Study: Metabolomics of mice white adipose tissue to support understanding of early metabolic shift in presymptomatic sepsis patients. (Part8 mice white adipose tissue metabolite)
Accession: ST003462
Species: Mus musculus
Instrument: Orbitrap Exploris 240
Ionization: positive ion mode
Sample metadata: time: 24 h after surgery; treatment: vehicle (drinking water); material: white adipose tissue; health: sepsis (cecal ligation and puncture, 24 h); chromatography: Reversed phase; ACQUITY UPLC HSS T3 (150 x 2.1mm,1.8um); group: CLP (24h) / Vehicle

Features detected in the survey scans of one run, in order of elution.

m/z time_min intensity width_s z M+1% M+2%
702.619 6.95 6.0e5 3 - - -
498.804 6.95 5.6e5 5 2 51 -
702.367 6.95 4.7e5 3 - - -
227.175 6.95 4.4e5 3 - - -
294.179 6.95 4.3e5 3 - - -
370.736 6.95 3.9e5 3 2 45 -
199.095 6.95 2.7e5 5 - - -
733.753 6.95 2.7e5 3 - - -
201.112 6.95 2.2e5 4 - - -
159.102 6.95 1.8e5 3 - - -
308.900 6.95 1.1e5 132 - - -
453.344 6.97 4.5e5 3 - - -
115.075 6.97 3.8e5 9 - - -
182.190 6.97 3.3e5 3 - - -
933.463 6.97 1.7e5 3 - - -
231.135 6.98 7.0e5 5 - - -
672.975 6.98 6.9e5 3 - - -
673.176 6.98 5.4e5 3 - - -
179.070 6.98 4.9e5 3 - - -
430.265 6.98 4.4e5 3 - - -
673.378 6.98 3.9e5 3 - - -
672.776 6.98 3.2e5 3 - - -
255.232 6.98 8.3e4 3 - - -
89.964 6.98 7.9e4 9 - - -
401.262 6.99 8.2e5 3 2 40 -
281.196 6.99 1.9e5 5 - - -
763.326 7.00 2.8e5 3 - - -
827.019 7.00 2.3e5 3 - - -
187.133 7.00 8.2e4 9 - - -
299.110 7.01 4.3e5 3 - - -
535.804 7.01 3.9e5 3 - - -
241.105 7.01 3.6e5 3 - - -
277.128 7.01 3.5e5 2 - - -
195.099 7.01 3.1e5 3 - - -
760.621 7.01 3.1e5 3 - - -
760.824 7.01 2.9e5 3 - - -
344.255 7.01 2.6e5 5 - - -
826.852 7.01 2.1e5 3 - - -
175.096 7.01 1.8e5 3 - - -
157.086 7.01 1.7e5 4 - - -
578.374 7.01 1.5e5 7 - - -
684.722 7.01 1.3e5 3 - - -
901.932 7.01 1.1e5 3 - - -
140.107 7.01 1.1e5 6 - - -
460.312 7.01 1.1e5 3 - - -
90.091 7.01 7.4e4 9 - - -
72.044 7.01 7.2e4 7 - - -
901.746 7.01 6.9e4 3 - - -
795.861 7.02 5.3e5 3 - - -
788.914 7.02 4.9e5 3 - - -
796.004 7.02 4.2e5 2 - - -
227.212 7.02 4.2e5 3 - - -
788.748 7.02 3.1e5 2 2 95 -
696.253 7.02 2.8e5 5 - - -
928.003 7.02 2.4e5 2 - - -
928.170 7.02 2.2e5 3 - - -
795.718 7.03 6.0e5 3 - - -
795.576 7.03 5.3e5 3 - - -
474.291 7.03 3.7e5 3 - - -
795.432 7.03 3.5e5 3 - - -
116.107 7.03 2.9e5 4 - - -
696.380 7.03 2.4e5 3 - - -
795.287 7.03 1.3e5 3 1 76 -
231.159 7.03 1.3e5 5 - - -
143.118 7.03 1.2e5 3 - - -
253.142 7.03 7.7e4 9 - - -
123.055 7.03 7.7e4 9 - - -
101.096 7.03 7.0e4 9 - - -
212.176 7.04 3.1e5 3 - - -
99.044 7.04 1.6e5 7 - - -
87.080 7.04 1.3e5 35 - - -
376.225 7.04 1.1e5 4 - - -
249.170 7.04 1.1e5 5 - - -
102.128 7.04 1.0e5 20 - - -
255.121 7.04 8.8e4 7 - - -
89.071 7.04 6.8e4 8 - - -
203.121 7.06 6.3e5 4 - - -
364.233 7.06 5.3e5 3 - - -
158.118 7.06 3.2e5 4 - - -
141.091 7.06 3.1e5 7 - - -
111.117 7.06 2.9e5 3 - - -
69.070 7.06 2.7e5 3 - - -
213.110 7.06 2.6e5 4 - - -
166.123 7.06 2.4e5 3 - - -
593.330 7.06 2.0e5 3 - - -
181.084 7.06 1.2e5 5 - - -
271.115 7.06 1.1e5 7 - - -
728.598 7.06 8.5e4 4 - - -
617.328 7.07 3.5e5 3 2 55 -
741.411 7.07 3.0e5 3 - - -
741.661 7.07 2.0e5 3 - - -
197.117 7.07 1.6e5 15 - - -
593.531 7.07 1.4e5 3 - - -
221.138 7.07 1.3e5 5 - - -
342.249 7.07 1.2e5 5 - - -
707.386 7.07 1.2e5 3 - - -
228.159 7.07 1.1e5 3 - - -
325.222 7.08 8.4e5 5 1 15 -
453.344 7.08 3.7e5 3 - - -
165.091 7.08 2.7e5 7 - - -
347.204 7.08 2.2e5 5 - - -
602.295 7.08 1.9e5 3 - - -
518.318 7.08 1.3e5 3 - - -
489.315 7.09 8.3e5 3 2 48 -
181.122 7.09 1.6e5 23 - - -
938.964 7.09 1.6e5 3 - - -
358.270 7.09 1.3e5 3 - - -
118.979 7.09 1.2e5 55 - - -
341.157 7.09 8.9e4 6 - - -
373.183 7.09 6.8e4 4 - - -
378.813 7.09 6.8e4 5 - - -
263.149 7.10 5.2e5 3 - - -
702.590 7.10 2.6e5 3 - - -
765.144 7.10 1.4e5 4 - - -
259.202 7.10 1.2e5 3 - - -
199.133 7.10 1.1e5 15 - - -
211.095 7.10 6.6e4 4 - - -
88.022 7.11 5.5e5 3 - - -
245.138 7.11 5.5e5 3 - - -
285.131 7.11 4.5e5 3 - - -
207.099 7.11 1.7e5 3 - - -
228.232 7.11 1.0e5 4 - - -
481.400 7.12 4.9e5 3 - - -
713.456 7.12 3.9e5 3 - - -
620.343 7.12 2.6e5 3 - - -
343.137 7.12 2.0e5 3 - - -
386.275 7.12 1.4e5 5 - - -
147.080 7.12 1.0e5 3 - - -
278.888 7.12 9.0e4 17 - - -
333.300 7.12 8.8e4 19 - - -
533.341 7.13 8.4e5 3 2 55 -
280.238 7.13 5.6e5 3 - - -
564.280 7.13 3.2e5 3 3 85 -
184.133 7.13 3.1e5 4 - - -
179.107 7.13 2.6e5 3 - - -
306.155 7.13 2.5e5 3 - - -
116.986 7.13 1.4e5 78 - - -
246.170 7.13 8.3e4 10 - - -
240.158 7.13 8.1e4 3 - - -
229.143 7.14 6.6e5 4 - - -
373.090 7.14 5.1e5 3 - - -
366.176 7.14 5.0e5 3 - - -
335.134 7.14 4.5e5 4 - - -
301.162 7.14 4.2e5 4 - - -
724.039 7.14 3.5e5 3 - - -
669.011 7.14 3.1e5 3 - - -
269.136 7.14 2.6e5 4 - - -
752.275 7.14 2.4e5 4 - - -
846.420 7.14 2.4e5 4 - - -
128.107 7.14 2.2e5 5 - - -
752.162 7.14 1.9e5 3 - - -
846.309 7.14 1.8e5 4 - - -
249.110 7.14 1.2e5 3 - - -
149.096 7.14 1.2e5 10 - - -
141.102 7.14 1.1e5 85 - - -
175.096 7.14 1.0e5 3 - - -
555.354 7.16 7.5e5 3 2 53 -
241.141 7.16 5.5e5 4 - - -
392.254 7.16 3.1e5 3 - - -
831.963 7.16 2.0e5 3 - - -
846.057 7.16 1.8e5 3 - - -
111.092 7.16 1.7e5 79 - - -
119.085 7.16 1.5e5 5 - - -
815.042 7.16 1.5e5 4 - - -
283.175 7.16 9.8e4 19 - - -
577.367 7.17 6.6e5 3 2 61 -
169.122 7.17 6.0e5 5 - - -
168.138 7.17 5.0e5 5 - - -
81.070 7.17 3.6e5 5 - - -
149.023 7.17 2.9e5 4 - - -
299.149 7.17 2.8e5 3 - - -
186.149 7.17 2.6e5 5 - - -
113.096 7.17 2.5e5 6 - - -
137.096 7.17 2.5e5 6 - - -
165.076 7.17 2.4e5 3 - - -
865.473 7.17 2.1e5 3 - - -
72.081 7.17 1.3e5 53 - - -
187.133 7.17 1.3e5 7 - - -
756.879 7.17 1.2e5 3 2 123 -
839.867 7.17 1.1e5 3 - - -
430.301 7.17 9.4e4 3 - - -
283.263 7.17 7.2e4 12 - - -
298.877 7.17 7.1e4 13 - - -
191.104 7.18 4.5e5 5 - - -
163.075 7.18 2.5e5 4 - - -
866.145 7.18 2.0e5 3 - - -
135.080 7.18 1.6e5 4 - - -
287.149 7.18 9.4e4 14 - - -
599.380 7.19 5.8e5 3 2 60 -
823.837 7.19 1.1e5 3 - - -
205.086 7.19 8.6e4 6 - - -
89.071 7.19 8.6e4 5 - - -
159.982 7.19 8.4e4 7 - - -
225.110 7.19 8.3e4 4 - - -
621.393 7.20 4.8e5 3 2 57 -
842.973 7.20 1.9e5 3 - - -
304.894 7.20 1.9e5 27 - - -
843.221 7.20 1.6e5 3 - - -
322.915 7.20 1.2e5 31 - - -
255.122 7.20 1.1e5 5 - - -
99.080 7.20 1.1e5 10 - - -
83.085 7.20 8.7e4 18 - - -
102.091 7.20 8.4e4 19 - - -
127.075 7.20 8.0e4 4 - - -
111.117 7.20 7.5e4 5 - - -
273.167 7.21 6.0e5 4 - - -
630.692 7.21 5.2e5 3 - - -
117.091 7.21 3.6e5 5 - - -
643.407 7.21 3.5e5 3 - - -
364.223 7.21 3.0e5 3 - - -
434.275 7.21 2.4e5 3 - - -
175.133 7.21 1.6e5 5 - - -
139.112 7.21 1.4e5 17 - - -
180.102 7.21 1.1e5 6 - - -
163.112 7.21 1.1e5 5 - - -
123.055 7.21 1.0e5 4 - - -
193.143 7.21 9.0e4 5 - - -
630.525 7.22 5.7e5 3 3 60 -
756.228 7.22 5.3e5 3 1 42 -
757.030 7.22 4.5e5 3 - - -
207.159 7.22 3.4e5 5 - - -
945.534 7.22 3.1e5 3 - - -
945.283 7.22 3.0e5 3 - - -
665.420 7.22 2.8e5 2 - - -
145.101 7.22 2.4e5 3 - - -
631.026 7.22 2.3e5 3 - - -
207.099 7.22 1.9e5 5 - - -
215.128 7.22 1.7e5 5 - - -
173.961 7.22 1.2e5 40 - - -
121.101 7.22 1.1e5 19 - - -
225.149 7.22 1.0e5 12 - - -
253.142 7.22 9.2e4 7 - - -
205.988 7.22 8.6e4 19 - - -
239.126 7.22 8.5e4 19 - - -
267.925 7.22 8.3e4 3 - - -
233.175 7.22 8.3e4 3 - - -
308.936 7.22 6.7e4 3 - - -
101.060 7.23 3.6e5 5 - - -
235.154 7.23 2.3e5 4 - - -
776.000 7.23 1.9e5 3 - - -
970.001 7.23 1.8e5 4 - - -
687.433 7.23 1.7e5 3 - - -
131.107 7.23 1.6e5 4 - - -
236.907 7.23 1.6e5 30 - - -
263.889 7.23 9.3e4 21 - - -
127.015 7.24 5.7e5 3 - - -
121.050 7.24 4.4e5 3 - - -
98.984 7.24 3.3e5 3 - - -
865.448 7.24 1.9e5 5 - - -
865.952 7.24 9.4e4 3 - - -
295.211 7.26 1.2e5 3 - - -
382.837 7.26 1.2e5 20 - - -
791.671 7.27 8.5e5 3 2 63 -
791.420 7.27 5.2e5 3 - - -
336.165 7.27 4.2e5 3 - - -
392.255 7.27 2.1e5 3 - - -
127.112 7.27 9.8e4 5 - - -
88.022 7.28 7.2e5 3 - - -
133.101 7.28 6.1e5 3 - - -
181.071 7.28 5.1e5 3 - - -
93.070 7.28 4.6e5 3 - - -
163.060 7.28 4.4e5 4 - - -
189.037 7.28 2.6e5 3 - - -
193.122 7.28 1.8e5 3 - - -
189.112 7.29 8.0e5 3 - - -
203.128 7.29 7.6e5 3 - - -
171.102 7.29 6.2e5 3 - - -
223.130 7.29 5.0e5 3 - - -
202.144 7.29 3.4e5 3 - - -
314.850 7.29 2.0e5 62 - - -
183.138 7.29 1.8e5 3 - - -
753.477 7.29 1.7e5 3 - - -
123.117 7.30 6.8e5 5 - - -
837.775 7.31 3.5e5 5 - - -
185.115 7.32 6.0e5 4 - - -
173.117 7.32 5.3e5 6 - - -
83.086 7.32 4.9e5 3 - - -
154.123 7.32 3.6e5 4 - - -
861.852 7.32 3.4e5 5 - - -
195.099 7.33 5.8e5 5 - - -
837.310 7.33 3.7e5 5 - - -
383.264 7.34 4.7e5 4 - - -
839.456 7.34 4.5e5 5 - - -
732.746 7.34 2.3e5 5 - - -
129.091 7.36 7.7e5 3 - - -
769.466 7.36 2.1e5 6 - - -
186.149 7.38 5.1e5 5 - - -
341.244 7.39 4.7e5 3 - - -
85.065 7.39 4.6e5 3 - - -
201.149 7.40 6.4e5 3 - - -
165.127 7.40 4.9e5 3 - - -
113.096 7.40 4.5e5 3 - - -
862.989 7.40 3.2e5 5 - - -
225.043 7.41 7.8e5 3 - - -
819.944 7.41 6.6e5 3 - - -
147.080 7.41 6.6e5 3 - - -
165.091 7.41 4.6e5 4 - - -
187.133 7.42 4.2e5 3 - - -
766.916 7.43 5.3e5 3 - - -
796.409 7.43 4.3e5 4 - - -
828.430 7.43 3.3e5 3 - - -
84.960 7.43 2.0e5 21 - - -
136.022 7.43 1.9e5 7 - - -
796.488 7.44 5.0e5 3 - - -
766.878 7.44 4.4e5 3 - - -
842.653 7.44 3.6e5 4 - - -
728.806 7.46 4.9e5 3 - - -
219.138 7.46 3.1e5 5 - - -
219.047 7.48 5.4e5 3 - - -
331.209 7.48 2.5e5 3 - - -
255.157 7.49 5.3e5 3 - - -
155.143 7.49 3.7e5 3 - - -
211.133 7.49 2.2e5 22 - - -
775.634 7.50 7.3e5 5 - - -
646.195 7.50 7.1e5 3 3 99 -
551.028 7.50 6.4e5 3 - - -
775.831 7.50 5.7e5 3 - - -
245.126 7.50 5.4e5 3 - - -
781.818 7.50 4.8e5 3 - - -
775.030 7.50 4.7e5 3 - - -
551.171 7.50 4.7e5 3 - - -
781.619 7.50 3.9e5 3 - - -
782.020 7.50 3.3e5 5 - - -
121.101 7.50 2.3e5 4 - - -
193.122 7.50 1.7e5 4 - - -
159.982 7.50 1.7e5 4 - - -
776.035 7.51 4.3e5 7 - - -
101.060 7.52 2.9e5 20 - - -
304.176 7.52 2.6e5 4 - - -
293.196 7.53 6.1e5 3 - - -
100.076 7.53 2.5e5 13 - - -
181.122 7.53 2.1e5 3 - - -
163.060 7.53 1.9e5 9 - - -
808.502 7.54 3.1e5 4 - - -
215.128 7.54 2.5e5 3 - - -
181.071 7.54 2.0e5 9 - - -
230.175 7.55 4.0e5 3 - - -
249.112 7.55 3.3e5 3 - - -
185.154 7.55 2.4e5 3 - - -
141.000 7.57 8.2e5 3 - - -
197.152 7.58 6.9e5 4 - - -
109.065 7.58 6.9e5 3 - - -
209.117 7.58 3.0e5 3 - - -
903.637 7.58 2.8e5 5 - - -
179.143 7.59 3.1e5 7 - - -
215.164 7.59 2.6e5 10 - - -
227.164 7.59 2.0e5 13 - - -
161.132 7.60 1.9e5 3 - - -
171.138 7.61 5.3e5 48 - - -
772.468 7.61 3.6e5 6 - - -
439.278 7.62 7.7e5 2 - - -
225.110 7.62 4.4e5 3 - - -
99.044 7.62 4.1e5 4 - - -
185.117 7.62 4.0e5 11 - - -
527.330 7.64 8.0e5 3 - - -
483.304 7.64 7.5e5 3 - - -
549.343 7.64 5.9e5 3 - - -
735.458 7.64 4.6e5 3 - - -
193.120 7.64 3.5e5 6 - - -
226.141 7.64 1.5e5 7 - - -
848.450 7.65 5.7e5 4 - - -
571.356 7.65 5.5e5 3 - - -
735.393 7.65 4.2e5 3 - - -
787.920 7.65 4.2e5 4 - - -
919.070 7.65 2.7e5 3 - - -
848.299 7.65 2.4e5 3 - - -
848.684 7.65 2.4e5 3 - - -
229.143 7.65 2.0e5 4 - - -
186.149 7.66 8.2e5 3 - - -
683.211 7.66 8.1e5 3 - - -
241.141 7.66 7.6e5 3 - - -
819.651 7.66 6.0e5 3 - - -
137.096 7.66 4.0e5 3 - - -
209.115 7.66 3.3e5 3 - - -
271.190 7.66 2.3e5 7 - - -
232.191 7.66 1.9e5 3 - - -
101.096 7.66 1.6e5 13 - - -
121.101 7.66 1.6e5 4 - - -
251.201 7.66 1.4e5 5 - - -
315.134 7.68 7.7e5 3 - - -
144.138 7.68 6.8e5 3 - - -
337.116 7.68 6.1e5 3 - - -
187.133 7.68 5.2e5 3 - - -
201.149 7.68 3.7e5 7 - - -
389.251 7.68 2.8e5 3 - - -
256.191 7.68 2.7e5 5 - - -
240.196 7.68 2.7e5 4 - - -
173.117 7.68 2.6e5 5 - - -
311.183 7.68 2.5e5 6 - - -
392.228 7.68 1.4e5 3 - - -
811.941 7.69 5.5e5 3 2 141 -
239.128 7.69 3.6e5 3 - - -
261.110 7.69 3.5e5 3 - - -
153.127 7.69 3.4e5 4 - - -
536.407 7.69 2.6e5 4 - - -
123.080 7.69 2.6e5 30 - - -
850.456 7.69 2.4e5 4 - - -
130.159 7.69 2.2e5 16 - - -
935.500 7.71 4.2e5 3 - - -
682.291 7.71 2.3e5 10 - - -
